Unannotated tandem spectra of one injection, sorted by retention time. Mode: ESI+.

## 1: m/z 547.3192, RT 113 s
529.340 999
530.313 650
417.264 453
512.364 433
449.163 288
459.180 206
487.296 192
489.285 192
528.485 170
471.320 146
503.207 140
427.149 137
511.539 119
485.401 117
269.274 115
447.273 111
374.248 104
429.181 101
343.271 101
327.172 99
137.058 97
399.764 96
313.150 95
285.169 95
289.209 93
433.287 92
259.192 87
375.247 87

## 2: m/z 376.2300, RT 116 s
359.192 999
157.080 553
99.020 452
341.238 384
358.351 175
97.055 145
299.164 104
113.105 98
169.101 90
123.104 86
111.102 80
313.187 64
127.048 62
141.087 57
215.127 53
109.135 53
246.173 44
331.177 42
115.042 41
301.226 40
317.100 40
316.216 39
101.093 38
325.225 38
339.819 38
124.970 37
357.304 36
155.198 33

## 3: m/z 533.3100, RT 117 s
515.237 999
524.765 905
516.363 744
403.167 429
498.262 389
473.246 291
475.346 280
435.217 248
445.017 230
497.335 174
347.222 161
489.339 131
343.287 128
413.298 120
401.227 116
419.218 114
459.242 112
255.141 109
487.346 109
433.274 108
345.195 97
457.328 93
471.371 92
123.111 90
461.167 89
485.846 89
412.084 84
488.682 82

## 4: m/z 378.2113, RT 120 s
361.123 999
99.034 843
360.281 656
157.022 504
248.206 477
113.066 440
115.153 429
141.112 366
123.080 349
318.225 254
125.163 215
343.245 194
101.139 166
142.178 159
327.188 146
315.250 145
95.115 139
109.118 117
159.059 110
93.110 109
320.396 108
311.154 102
155.079 100
195.228 93
290.098 88
127.046 87
231.133 87
171.124 84

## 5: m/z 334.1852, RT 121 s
317.211 999
316.121 433
97.025 311
101.116 288
113.031 281
115.048 260
169.154 230
171.134 222
149.114 213
157.009 177
299.264 177
167.146 121
111.146 119
109.058 106
123.163 91
153.096 71
125.115 64
289.246 60
267.062 57
131.118 55
187.088 54
219.265 54
257.240 52
274.230 52
288.221 49
139.159 47
243.213 47
276.229 46

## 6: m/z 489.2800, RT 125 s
471.478 999
472.321 818
480.914 726
454.325 307
331.082 173
470.452 161
359.245 137
443.364 135
426.193 130
453.458 121
431.409 118
429.342 105
401.273 104
293.206 101
483.670 84
169.148 80
300.992 70
283.143 69
415.176 63
357.256 57
285.263 57
299.107 56
317.244 54
413.265 52
255.200 51
335.301 49
362.323 49
412.405 49

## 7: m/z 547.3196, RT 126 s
331.069 999
529.536 239
530.365 216
417.360 107
512.358 102
528.799 83
470.368 41
487.395 36
511.514 36
489.435 35
538.803 34
374.228 33
433.276 31
503.351 28
359.178 25
515.456 24
363.262 22
287.135 21
373.248 20
443.362 20

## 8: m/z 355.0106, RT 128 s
309.022 999
336.999 514
295.046 438
293.004 305
247.140 106
311.035 87
239.096 54
337.942 31
265.126 27

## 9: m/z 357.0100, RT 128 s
357.008 999
296.987 172
311.002 150
247.092 107
267.013 30
252.997 18
313.018 17
143.081 16
338.997 16
295.009 14
310.008 12
295.993 12
248.096 8
240.997 8
229.081 5
160.060 5

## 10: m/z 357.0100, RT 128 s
311.024 999
339.015 831
297.012 526
294.985 454
313.003 202
247.155 156
338.067 96
310.151 93
312.138 73
340.108 70
240.985 46
293.191 42
229.093 32
298.018 28
253.082 26
267.019 24

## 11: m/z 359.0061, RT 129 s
313.074 999
341.036 653
298.994 637
297.035 376
312.162 214
247.100 211
340.076 190
315.124 171
296.170 142
298.011 122
243.071 80
314.119 40
299.916 36
229.225 33
342.296 31
269.108 28
281.166 26
253.126 25
284.248 24
311.136 22
339.237 21
295.285 20

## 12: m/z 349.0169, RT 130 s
305.011 999
261.044 226
215.072 42
331.157 30

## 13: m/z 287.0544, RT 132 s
269.039 999
225.058 319
243.090 80
251.173 37
270.099 32

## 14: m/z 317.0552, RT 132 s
271.060 999
299.010 866
289.077 622
300.193 118
272.193 77
290.207 34
207.076 28
189.202 27
112.973 26
273.293 24
258.969 23
263.298 23
281.211 22

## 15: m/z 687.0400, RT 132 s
687.045 999
331.044 123
287.054 30
554.008 23
641.041 22
579.041 21
597.050 19
332.047 18
394.964 17
567.040 13
572.013 8
553.017 7
526.014 7
482.024 6
535.048 6
269.042 6

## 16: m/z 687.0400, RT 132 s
641.172 999
669.230 558
579.111 510
642.243 415
567.203 321
640.094 306
668.142 225
554.192 161
670.260 155
580.190 149
578.256 118
566.269 105
597.309 100
587.281 99
331.216 92
643.155 87
371.206 81
651.682 74
395.154 70
535.060 68
652.414 61
624.798 59
557.419 56
364.127 52
627.511 51
396.101 51
626.254 51
613.497 46

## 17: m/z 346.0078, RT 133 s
258.029 999
302.018 460
112.099 374
243.006 235
212.024 142
186.045 124
214.038 115
199.016 103
229.998 85
214.053 77
186.008 67
217.027 61
168.034 58
284.020 51
230.034 44
172.029 39
183.993 37
232.061 33
242.009 27
154.019 26
140.003 25
158.013 25
285.999 25
196.040 24
143.003 21
200.971 20

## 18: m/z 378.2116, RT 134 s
361.249 999
360.307 652
378.210 419
99.054 405
115.040 345
157.128 334
113.126 256
111.131 241
343.171 223
248.164 209
333.139 209
97.103 197
123.089 179
141.156 172
155.035 139
101.051 138
332.161 135
251.747 130
355.100 120
125.052 109
236.775 93
159.049 92
139.099 90
346.277 89
137.055 88
131.076 86
327.338 82
316.680 77

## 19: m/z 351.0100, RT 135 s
307.061 999
333.276 393
263.095 217
315.330 89
305.338 86
217.045 81
306.247 53
291.293 53
334.236 40
293.290 39
289.288 37
235.138 36
218.105 30
309.235 30
332.392 29
179.196 26
308.277 22

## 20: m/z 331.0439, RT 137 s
287.050 999
269.121 132
313.158 54
225.035 46
271.056 27

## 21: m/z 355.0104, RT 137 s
337.054 999
309.095 515
295.054 252
293.030 171
319.312 87
323.182 86
338.094 81
311.158 71
239.172 64
267.269 62
255.028 48
171.192 44
199.203 44
125.087 44
209.194 41
281.269 41
223.152 40
249.285 40
235.287 40
247.233 39
313.242 38
185.201 38
123.162 37
297.250 37
109.139 29
193.186 28
179.180 28
251.249 26

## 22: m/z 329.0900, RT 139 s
311.187 999
283.216 293
310.238 220
293.179 193
312.127 170
297.226 150
294.111 121
253.133 94
269.231 91
133.120 84
284.324 70
183.212 70
271.261 64
251.174 63
241.168 56
195.204 50
285.304 49
301.239 48
185.166 42
221.129 42
267.170 41
137.177 39
225.093 38
179.060 38
187.006 37
181.137 37
229.100 36
134.144 35

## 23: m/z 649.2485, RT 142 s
299.163 999
631.243 614
531.261 313
301.104 293
549.268 189
331.099 187
428.159 170
427.139 159
445.205 154
429.211 122
632.317 120
231.108 113
349.095 99
513.239 97
319.154 93
605.289 90
471.112 78
589.374 66
613.289 65
343.134 53
519.384 47
326.098 47
360.967 46
617.322 38
287.142 36
255.132 36
300.087 35
532.251 34

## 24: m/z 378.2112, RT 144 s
360.256 999
361.191 876
99.058 608
97.072 512
157.062 499
248.127 443
115.033 373
113.067 368
123.066 359
101.064 300
141.058 296
343.290 238
95.041 235
285.165 194
332.264 152
318.233 150
369.371 150
359.334 149
333.167 123
179.188 118
247.120 118
85.114 104
142.139 104
181.183 96
228.190 93
137.128 85
93.085 85
334.113 84

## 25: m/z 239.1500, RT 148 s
133.089 999
177.120 316
89.097 270
221.119 214
151.071 97
195.124 81
193.173 37
181.112 24
203.179 21
179.134 20

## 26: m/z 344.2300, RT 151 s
133.086 999
262.981 991
327.200 801
104.992 657
177.112 373
191.040 354
256.124 186
176.040 137
262.893 131
262.073 112
256.032 112
208.887 92
122.015 88
255.120 85
254.070 82
163.054 74
232.263 71
162.938 69
96.053 66
321.828 66
303.280 65

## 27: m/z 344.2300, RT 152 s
327.259 999
263.007 495
300.037 33
256.294 30
326.271 26
262.128 25

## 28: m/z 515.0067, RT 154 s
186.995 999
268.998 497
104.992 314

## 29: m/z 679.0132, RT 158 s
268.998 999
186.995 473
104.992 108
350.918 45
268.920 29

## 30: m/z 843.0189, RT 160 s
678.993 999
760.962 415
515.045 166
596.989 57

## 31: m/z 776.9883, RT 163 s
613.039 999
695.029 436
719.062 142
531.019 110
679.118 80
597.089 57
448.994 47
733.109 34
611.442 25
515.118 25

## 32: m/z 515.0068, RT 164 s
186.995 999
268.998 490
104.992 321
268.917 26

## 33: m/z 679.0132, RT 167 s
268.998 999
186.995 455
104.992 103
350.918 79
268.917 51

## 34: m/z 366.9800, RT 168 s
202.969 999
202.886 805
284.888 717
120.966 654
186.995 493
104.992 313
203.028 186
123.042 176
186.912 143
253.085 141
237.109 137
284.972 115
268.914 105
203.174 91
285.071 59
203.065 57
137.057 57
268.998 56
193.084 54
307.093 49
307.152 42
203.005 39
265.142 39
181.084 38
220.896 32
179.067 28
223.097 27
134.085 27

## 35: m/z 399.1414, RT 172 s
180.054 999
269.078 853
311.125 835
137.036 756
199.072 752
123.041 534
267.118 524
234.918 447
139.016 356
181.084 346
144.927 309
128.954 308
253.084 298
267.062 271
195.100 270
269.133 230
197.058 228
137.057 223
197.079 210
193.083 207
153.031 203
317.095 203
143.010 186
209.058 182
183.062 179
255.120 179
209.079 175
299.161 174

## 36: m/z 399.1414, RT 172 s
299.128 999
269.086 720
311.108 554
317.066 313
267.111 259
325.096 240
381.228 206
180.024 193
253.089 157
139.007 140
199.062 133
339.128 128
195.042 120
153.083 119
283.148 119
285.095 114
137.003 109
209.083 107
255.100 103
341.212 96
181.065 95
239.111 92
353.279 91
211.089 87
225.131 78
367.143 77
197.034 74
295.080 73

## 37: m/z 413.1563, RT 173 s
283.108 999
325.172 648
339.137 553
395.248 461
225.065 431
223.071 430
331.078 372
253.127 288
353.156 235
209.111 214
281.128 199
267.110 199
299.104 177
355.258 151
255.172 150
313.129 145
381.143 129
367.299 112
239.109 111
197.134 110
297.139 105
341.200 102
211.162 93
195.130 91
152.956 88
137.122 80
227.082 80
181.032 77

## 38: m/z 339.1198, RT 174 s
321.168 999
209.155 589
225.038 589
251.154 503
279.111 493
239.136 197
265.133 197
281.100 186
123.012 157
181.081 130
137.077 130
293.199 119
193.200 113
322.235 113
207.166 110
257.148 104
277.251 103
267.235 96
195.107 90
237.218 84
223.166 84
139.018 83
303.321 72
167.103 72
165.126 69
307.311 68
297.205 67
249.255 65

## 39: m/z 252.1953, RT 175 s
234.156 999
210.144 328
192.243 247
235.095 219
206.218 189
194.168 174
118.141 171
233.290 155
193.183 145
164.125 140
196.156 105
124.121 101
123.151 100
216.224 87
176.197 84
136.093 77
125.038 65
153.125 61
209.223 59
169.045 48
195.069 44
180.101 38
222.272 32
207.110 32
177.170 31
138.169 30
126.165 28
163.208 27

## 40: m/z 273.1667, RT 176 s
255.177 999
256.172 558
215.172 355
227.245 299
213.113 222
245.176 181
217.169 169
231.199 161
237.181 141
185.132 128
145.150 100
201.191 88
199.251 85
161.113 84
197.168 84
163.176 82
241.288 70
177.090 65
113.038 60
210.264 49
187.159 44
168.178 42
191.029 41
95.123 39
149.184 39
119.119 36
229.055 33
254.097 30

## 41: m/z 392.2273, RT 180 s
375.169 999
374.261 761
392.225 527
357.210 371
113.013 272
157.031 254
99.127 245
329.145 219
97.067 207
373.348 194
115.062 133
262.177 125
123.144 103
111.090 100
332.178 98
125.018 97
149.114 91
348.258 90
127.048 90
224.146 85
356.379 79
341.270 77
275.244 76
347.072 73
141.087 73
151.167 67
280.203 65
337.065 64

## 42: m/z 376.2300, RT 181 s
359.181 999
157.072 565
341.208 444
99.036 380
358.400 292
113.053 138
97.073 119
115.017 87
123.037 85
331.154 78
169.108 71
299.031 70
246.239 65
111.066 65
141.120 63
316.287 54
357.248 49
171.156 48
181.093 45
257.171 45
271.034 45
109.125 42
125.097 41
127.052 38
332.279 38
313.297 37
183.187 35
288.175 33

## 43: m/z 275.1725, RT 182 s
257.162 999
258.149 850
217.150 162
240.166 147
215.214 137
231.178 128
229.211 114
233.181 107
239.180 106
201.083 62
147.194 61
179.212 52
133.145 48
161.195 47
177.195 46
123.166 46
203.162 44
212.032 40
165.069 38
219.184 36
189.182 36
243.167 36
113.056 32
149.107 32
187.180 32
173.163 30
191.112 29
185.208 28

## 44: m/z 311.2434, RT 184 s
253.182 999
293.162 799
181.108 226
123.137 194
265.212 186
251.046 156
275.185 128
223.183 115
237.097 101
137.128 96
140.068 82
197.159 77
211.099 67
294.317 65
179.138 59
269.185 58
195.107 55
283.164 55
165.119 53
139.088 49
153.095 43
233.224 39
249.028 36
169.144 35
205.243 35
267.196 34
155.177 34
193.193 33

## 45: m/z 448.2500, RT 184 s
431.238 999
430.447 409
318.197 376
413.252 363
169.080 267
371.257 173
97.081 172
113.041 164
99.134 163
429.453 156
157.064 144
123.014 137
115.138 133
141.079 119
381.268 106
204.087 102
111.105 93
385.329 89
109.125 87
125.078 83
301.217 79
187.184 76
137.122 72
403.325 71
153.171 67
127.092 63
155.150 59
228.972 58

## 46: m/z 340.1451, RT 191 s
322.207 999
122.093 586
323.240 299
280.209 198
179.209 169
281.163 163
252.167 156
294.305 154
321.306 128
305.189 105
279.215 105
262.248 92
304.300 88
209.090 86
227.078 78
295.229 77
308.319 73
298.237 71
225.080 68
85.053 64
282.209 64
312.214 63
157.055 49
123.131 47
196.095 46
109.088 46
278.173 43
265.991 38

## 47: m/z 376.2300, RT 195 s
359.185 999
157.047 479
341.161 441
99.044 293
358.400 276
97.038 136
331.152 99
169.114 78
299.076 77
113.148 75
115.079 70
316.114 68
141.177 53
171.158 52
111.152 51
357.398 51
123.149 50
246.158 48
125.169 48
109.128 45
313.229 41
185.068 40
329.986 40
142.053 37
271.131 34
325.213 33
215.042 31
301.263 30

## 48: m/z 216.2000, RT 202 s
198.220 999
100.088 608
199.101 522
175.125 190
174.147 145
158.055 138
170.108 83
133.946 76
188.216 75
173.204 69
175.969 56
117.028 52
122.136 50
99.097 46
114.152 40
197.162 34
181.201 34
128.109 33
155.151 33
180.016 33
142.137 33
146.194 32
138.139 31
157.177 29
214.058 25
82.039 25
145.188 24
140.178 21

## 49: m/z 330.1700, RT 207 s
313.195 999
270.234 666
312.295 362
271.187 254
294.219 253
253.083 181
269.185 160
311.245 114
295.231 111
85.035 105
285.237 102
267.172 90
191.174 86
169.161 78
202.191 62
255.213 54
123.066 50
277.272 50
216.206 48
162.164 48
167.148 47
186.118 45
111.109 45
172.188 40
181.218 38
254.190 38
149.073 37
184.221 36

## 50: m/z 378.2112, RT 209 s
360.273 999
361.197 602
115.128 472
248.108 439
157.161 387
111.116 359
141.136 358
113.125 269
95.120 242
359.441 219
343.239 195
318.314 150
155.187 137
289.310 118
159.086 108
137.079 107
219.965 103
139.126 103
301.115 101
169.216 93
125.113 92
151.192 91
231.194 87
181.109 86
131.139 80
315.237 68
311.215 67
171.005 62

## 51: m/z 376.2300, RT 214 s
359.226 999
157.092 542
341.122 419
99.063 359
358.379 247
97.076 131
113.142 114
111.061 90
141.041 72
169.185 69
301.141 66
299.213 65
331.262 65
316.270 63
357.394 59
313.274 56
171.202 54
109.087 46
246.217 45
95.054 44
139.152 43
125.007 40
153.136 38
183.234 36
167.146 30
227.244 29
317.131 29
215.233 29

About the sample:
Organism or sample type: Homo sapiens
Acquired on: LTQ Velos ETD
Study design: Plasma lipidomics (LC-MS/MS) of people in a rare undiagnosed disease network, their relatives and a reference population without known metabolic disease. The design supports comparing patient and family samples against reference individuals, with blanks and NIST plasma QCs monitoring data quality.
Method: LC-MS/MS lipidomics positive mode
Clinical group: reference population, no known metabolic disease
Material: blood plasma
Dataset: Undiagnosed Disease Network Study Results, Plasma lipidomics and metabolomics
